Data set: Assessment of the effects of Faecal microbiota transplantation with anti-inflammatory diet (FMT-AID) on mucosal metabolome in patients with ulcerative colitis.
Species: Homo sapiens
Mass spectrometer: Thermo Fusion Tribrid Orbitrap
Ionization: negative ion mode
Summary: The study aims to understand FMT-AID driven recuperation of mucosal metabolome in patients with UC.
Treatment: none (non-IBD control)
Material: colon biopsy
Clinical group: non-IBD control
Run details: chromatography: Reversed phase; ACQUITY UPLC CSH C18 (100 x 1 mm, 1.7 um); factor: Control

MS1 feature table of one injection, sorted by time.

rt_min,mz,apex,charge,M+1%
1.17,80.9761,2.3e4,-,-
1.17,164.8395,1.9e4,-,-
1.17,213.0171,1.6e4,-,-
1.17,298.9632,1.6e4,-,-
1.17,182.9231,1.2e4,-,-
1.20,200.9335,6.6e4,-,-
1.20,221.8345,6.5e4,-,-
1.20,318.9604,2.8e4,-,-
1.20,184.9387,1.7e4,-,-
1.20,195.8056,1.6e4,-,-
1.20,239.8212,1.5e4,-,-
1.20,258.9575,1.3e4,-,-
1.20,201.0419,1.2e4,-,-
1.23,245.8105,6.9e4,-,-
1.23,138.9332,6.8e4,-,-
1.23,256.9602,4.3e4,-,-
1.23,318.9784,4.1e4,-,-
1.23,78.9187,2.5e4,-,-
1.23,154.8687,2.3e4,-,-
1.23,239.7604,1.8e4,-,-
1.23,173.0264,1.4e4,-,-
1.23,288.9500,1.2e4,-,-
1.23,432.0914,1.0e4,-,-
1.23,200.9039,1.0e4,-,-
1.23,218.8959,9.3e3,-,-
1.26,241.7581,2.5e4,-,-
1.26,201.0170,2.1e4,-,-
1.26,271.8271,2.1e4,-,-
1.26,273.8241,2.0e4,-,-
1.26,168.9439,1.7e4,-,-
1.26,91.0137,1.6e4,-,-
1.26,192.9884,1.3e4,-,-
1.29,125.0010,9.5e4,-,-
1.29,223.9181,6.7e4,-,-
1.29,89.0333,6.6e4,-,-
1.29,160.0299,5.3e4,-,-
1.29,200.0411,5.2e4,-,-
1.29,231.9677,3.4e4,-,-
1.29,126.9981,2.9e4,-,-
1.29,225.9152,2.2e4,-,-
1.29,256.9965,2.1e4,-,-
1.29,89.0183,2.1e4,-,-
1.29,243.9683,2.0e4,-,-
1.29,88.8012,2.0e4,-,-
1.29,366.0576,1.9e4,-,-
1.29,162.8422,1.9e4,-,-
1.29,288.1203,1.9e4,-,-
1.29,171.8964,1.9e4,-,-
1.29,89.2482,1.9e4,-,-
1.29,178.9942,1.2e4,-,-
1.29,88.9321,1.0e4,-,-
1.29,166.8349,8.2e3,-,-
1.32,125.8731,7.5e4,-,-
1.32,208.9536,7.1e4,-,-
1.32,217.8834,5.7e4,-,-
1.32,200.8055,5.4e4,-,-
1.32,148.9800,5.0e4,-,-
1.32,386.0862,4.7e4,-,-
1.32,203.7991,4.3e4,-,-
1.32,157.8628,4.3e4,-,-
1.32,127.8701,4.2e4,-,-
1.32,211.8940,4.0e4,-,-
1.32,197.8387,2.5e4,-,-
1.32,169.8994,2.2e4,-,-
1.32,159.8600,2.2e4,-,-
1.32,251.8631,2.1e4,-,-
1.32,249.8661,2.1e4,-,-
1.32,195.8414,2.0e4,-,-
1.32,212.8870,1.8e4,-,-
1.32,122.8941,1.6e4,-,-
1.32,199.7996,1.6e4,-,-
1.32,361.8766,1.5e4,-,-
1.32,359.8795,1.5e4,-,-
1.32,179.8420,1.4e4,-,-
1.32,388.0833,1.3e4,-,-
1.32,198.9247,1.3e4,-,-
1.32,202.8025,1.2e4,-,-
1.32,199.8362,1.2e4,-,-
1.32,177.0192,1.1e4,-,-
1.32,160.0663,1.0e4,-,-
1.32,198.8883,7.8e3,-,-
1.35,223.8316,4.0e4,-,-
1.35,210.9507,2.6e4,-,-
1.35,214.8905,1.4e4,-,-
1.35,161.9136,1.1e4,-,-
1.35,428.0581,1.0e4,-,-
1.35,186.0773,7.6e3,-,-
1.35,197.8413,6.9e3,-,-
1.37,89.0260,6.1e4,-,-
1.37,89.0146,6.1e4,-,-
1.37,197.8131,3.0e4,-,-
1.37,206.8700,2.0e4,-,-
1.37,176.8368,1.0e4,-,-
1.40,156.9253,8.8e4,-,-
1.40,208.8670,1.6e4,-,-
1.40,199.8105,1.6e4,-,-
1.40,318.9967,1.5e4,-,-
1.40,188.8661,1.0e4,-,-
1.43,292.9237,8.7e4,-,-
1.43,231.8634,3.0e4,-,-
1.43,216.8989,2.9e4,-,-
1.43,96.9714,2.9e4,-,-
1.43,268.8704,2.1e4,-,-
1.43,274.8874,1.9e4,-,-
1.43,136.9176,1.6e4,-,-
1.43,181.9473,1.6e4,-,-
1.43,336.8877,1.4e4,-,-
1.43,169.8336,1.4e4,-,-
1.43,412.8826,1.4e4,-,-
1.43,126.9049,1.1e4,-,-
1.43,214.8841,1.0e4,-,-
1.43,254.9023,8.9e3,-,-
1.43,283.8349,8.4e3,-,-
1.43,233.8605,8.1e3,-,-
1.46,198.9180,3.3e4,-,-
1.46,216.9191,2.2e4,-,-
1.46,381.8118,1.3e4,-,-
1.46,330.8706,9.0e3,-,-
1.46,579.0275,7.6e3,-,-
1.49,420.0218,8.7e4,-,-
1.49,164.9570,6.3e4,-,-
1.49,241.8923,2.4e4,-,-
1.49,404.0537,1.5e4,-,-
1.49,613.1407,1.3e4,-,-
1.49,172.9857,1.1e4,-,-
1.49,278.8992,1.1e4,-,-
1.49,211.0493,1.0e4,-,-
1.49,549.0631,9.5e3,-,-
1.49,226.8242,8.9e3,-,-
1.49,440.9520,8.1e3,-,-
1.52,208.9836,8.5e4,-,-
1.52,160.9355,4.5e4,-,-
1.52,239.9130,3.1e4,-,-
1.52,275.8896,2.8e4,-,-
1.52,270.9540,1.8e4,-,-
1.52,231.0277,1.6e4,-,-
1.52,260.9251,1.6e4,-,-
1.52,159.9391,1.1e4,-,-
1.52,156.9634,1.1e4,-,-
1.52,138.9801,1.0e4,-,-
1.52,436.9402,9.7e3,-,-
1.55,157.0118,9.5e4,-,-
1.55,218.9825,5.0e4,-,-
1.55,201.0381,5.0e4,-,-
1.55,233.9470,4.5e4,-,-
1.55,231.9677,3.7e4,-,-
1.55,371.0364,1.5e4,-,-
1.55,208.9739,1.3e4,-,-
1.55,199.8101,1.2e4,-,-
1.55,261.0731,1.0e4,-,-
1.58,89.0259,4.6e4,-,-
1.58,347.9109,2.0e4,-,-
1.58,257.0072,1.0e4,-,-
1.58,378.9519,8.9e3,-,-
1.61,152.0231,3.6e4,-,-
1.61,224.8270,2.6e4,-,-
1.61,270.9852,2.5e4,-,-
1.61,411.0563,2.5e4,-,-
1.61,214.0219,2.4e4,-,-
1.61,250.9518,2.3e4,-,-
1.61,357.9396,1.6e4,-,-
1.61,378.9721,9.7e3,-,-
1.61,346.0561,7.1e3,-,-
1.64,327.0101,5.6e4,-,-
1.64,233.0083,5.0e4,-,-
1.64,91.0130,2.7e4,-,-
1.64,286.9706,2.1e4,-,-
1.64,427.0510,2.0e4,-,-
1.64,219.0137,1.9e4,-,-
1.64,226.9277,1.8e4,-,-
1.64,210.9820,1.6e4,-,-
1.64,254.9904,1.6e4,-,-
1.64,135.0272,1.5e4,-,-
1.64,151.0468,1.5e4,-,-
1.64,310.9941,8.9e3,-,-
1.64,184.0194,8.5e3,-,-
1.64,399.0102,8.4e3,-,-
1.64,152.9863,6.9e3,-,-
1.67,166.9751,3.1e4,-,-
1.67,280.9836,2.5e4,-,-
1.67,258.9573,1.6e4,-,-
1.67,279.7673,1.4e4,-,-
1.67,232.8588,9.4e3,-,-
1.67,133.0505,8.5e3,-,-
1.67,277.8769,6.7e3,-,-
1.70,217.0831,3.3e4,-,-
1.70,266.9466,2.8e4,-,-
1.70,224.9799,2.7e4,-,-
1.70,148.9621,2.3e4,-,-
1.70,266.9890,2.3e4,-,-
1.70,335.0497,2.1e4,-,-
1.70,264.9888,1.7e4,-,-
1.70,188.9076,1.2e4,-,-
1.70,289.1062,1.2e4,-,-
1.70,296.9995,1.1e4,-,-
1.70,226.9770,1.1e4,-,-
1.70,293.8739,1.0e4,-,-
1.70,367.0299,9.9e3,-,-
1.70,202.9979,9.3e3,-,-
1.70,168.0181,9.1e3,-,-
